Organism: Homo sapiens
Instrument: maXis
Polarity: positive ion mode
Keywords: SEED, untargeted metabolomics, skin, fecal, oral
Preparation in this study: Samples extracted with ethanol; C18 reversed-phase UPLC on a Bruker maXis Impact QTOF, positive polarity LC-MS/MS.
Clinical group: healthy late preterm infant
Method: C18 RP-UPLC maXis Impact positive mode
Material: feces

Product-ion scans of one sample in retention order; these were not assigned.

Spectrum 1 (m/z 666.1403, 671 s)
strong (>30%): 117.0918 389.2548 409.2701 438.2923 438.7922 447.2933 496.3337 505.3372 563.3771 621.4202

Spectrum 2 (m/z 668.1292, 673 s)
strong (>30%): 668.1287
medium (5-30%): 203.0950 380.2494 389.2520 438.2922 447.2967 467.3154 505.3379 563.3776 621.4217

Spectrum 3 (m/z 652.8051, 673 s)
strong (>30%): 108.0854 117.0912 175.1344 337.1054
medium (5-30%): 87.0442 137.1065 157.1221 166.1286 338.1103 389.2547

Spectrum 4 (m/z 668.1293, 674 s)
strong (>30%): 668.1276
medium (5-30%): 175.1341 389.2536 409.2659 438.2899 447.2962 496.3319 505.3373 563.3795 621.4206

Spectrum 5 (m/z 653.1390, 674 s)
strong (>30%): 337.1064
medium (5-30%): 87.0439 108.0849 115.0754 117.0905 137.1061 157.1223 175.1342 338.1096 505.3401

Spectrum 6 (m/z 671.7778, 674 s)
strong (>30%): 668.1286 668.4610 668.7951
medium (5-30%): 174.0731 203.0948 249.0641 505.3371 563.3801 621.4225 667.7927

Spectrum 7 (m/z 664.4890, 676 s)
strong (>30%): 117.0918 175.1342 389.2547 409.2718 438.2886 447.2946 467.3105 505.3365 563.3779 621.4236

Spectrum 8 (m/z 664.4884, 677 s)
strong (>30%): 117.0915 175.1329 232.1153 380.2490 389.2543 438.2915 447.2963 505.3354 563.3811 621.4215

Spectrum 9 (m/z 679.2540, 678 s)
strong (>30%): 337.1071 365.1381
medium (5-30%): 338.1130 366.1409 447.2904 677.1183 677.4625
weak (<5%): 445.2854 621.4171 676.7905

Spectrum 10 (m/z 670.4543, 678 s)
strong (>30%): 667.4582 667.7934 668.1277 668.4627
medium (5-30%): 668.7946
weak (<5%): 174.0733 203.0947 232.1140 249.0640 621.4205

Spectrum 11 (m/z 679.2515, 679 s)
strong (>30%): 337.1073 365.1385
medium (5-30%): 338.1076 366.1412 676.7873 677.1257 677.4534
weak (<5%): 174.0741 409.2660 505.3330

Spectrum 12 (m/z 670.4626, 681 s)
strong (>30%): 667.4588 667.7927 668.1265
medium (5-30%): 174.0734 563.3787 668.4603 668.7958
weak (<5%): 249.0688 365.1468 505.3410

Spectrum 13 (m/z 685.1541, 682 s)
strong (>30%): 115.0752 117.0901 157.1047 203.0958 389.2542 438.2897 467.3133 505.3414 563.3732 679.4673

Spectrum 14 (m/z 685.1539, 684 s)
strong (>30%): 117.0910 389.2523 409.2676 438.2885 447.2955 467.3115 505.3375 563.3815 621.4170 679.4625

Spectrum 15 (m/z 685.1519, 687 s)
strong (>30%): 117.0907 380.2502 389.2526 409.2678 438.2891 447.2958 505.3336 563.3794 621.4204 679.4609

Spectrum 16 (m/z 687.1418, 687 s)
strong (>30%): 687.1416
medium (5-30%): 117.0898 389.2553 409.2693 438.2921 447.2930 467.3112 505.3404 563.3760 621.4183

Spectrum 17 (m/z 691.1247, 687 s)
strong (>30%): 687.4725 687.8056 688.1430
medium (5-30%): 175.0705 307.1068 423.1896 563.3807 679.4680 687.1441 688.4783

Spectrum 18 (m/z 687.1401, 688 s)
strong (>30%): 687.1408
medium (5-30%): 389.2516 409.2681 438.2916 447.2937 467.3104 496.3305 505.3383 621.4200 679.4605

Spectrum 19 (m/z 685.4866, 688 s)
strong (>30%): 117.0907 389.2514 409.2689 438.2897 447.2960 496.3297 505.3369 563.3730 621.4211 679.4650

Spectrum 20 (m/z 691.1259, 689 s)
strong (>30%): 687.4750 687.8097 688.1425
medium (5-30%): 203.0921 365.1468 481.2334 505.3386 621.4113 679.4599 687.1418

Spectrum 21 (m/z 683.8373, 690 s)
strong (>30%): 117.0911 380.2491 389.2503 409.2733 438.2917 447.2952 467.3098 563.3765 621.4195 679.4615

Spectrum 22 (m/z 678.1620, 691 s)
strong (>30%): 337.1070 365.1373
medium (5-30%): 338.1090 366.1414 409.2667 438.2932 447.2960 467.3135 505.3377 563.3783

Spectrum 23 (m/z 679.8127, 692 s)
strong (>30%): 337.1069 365.1382
medium (5-30%): 175.1344 366.1382 389.2565 409.2672 438.2889 447.2938 467.3109 563.3817

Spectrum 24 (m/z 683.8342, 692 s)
strong (>30%): 117.0913 389.2514 409.2691 438.2933 447.2946 496.3331 505.3391 563.3785 621.4203 679.4654

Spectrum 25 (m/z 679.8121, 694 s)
strong (>30%): 337.1057 365.1382 447.2951
medium (5-30%): 117.0908 175.1339 366.1399 409.2698 438.2901 467.3104 496.3367

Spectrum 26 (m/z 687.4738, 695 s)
strong (>30%): 687.4751
medium (5-30%): 380.2482 389.2544 409.2679 438.2909 447.2942 467.3097 563.3785 621.4183 679.4617

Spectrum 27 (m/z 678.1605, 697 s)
strong (>30%): 337.1068 365.1373
medium (5-30%): 366.1407 380.2491 389.2499 409.2746 438.2917 447.2966 467.3128 496.3351

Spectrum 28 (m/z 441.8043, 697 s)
strong (>30%): 115.9648 179.0705 197.0794 259.0387 277.0499 315.0984 333.1079 389.1723

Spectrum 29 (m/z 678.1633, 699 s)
strong (>30%): 337.1074 365.1389
medium (5-30%): 338.1085 366.1414 380.2469 438.2896 447.2936 467.3138 496.3286 496.8343

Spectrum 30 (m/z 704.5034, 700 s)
strong (>30%): 365.1376
medium (5-30%): 366.1393 447.2886 505.3331 680.4567
weak (<5%): 115.0742 117.0903 387.2412 389.2554 409.2654
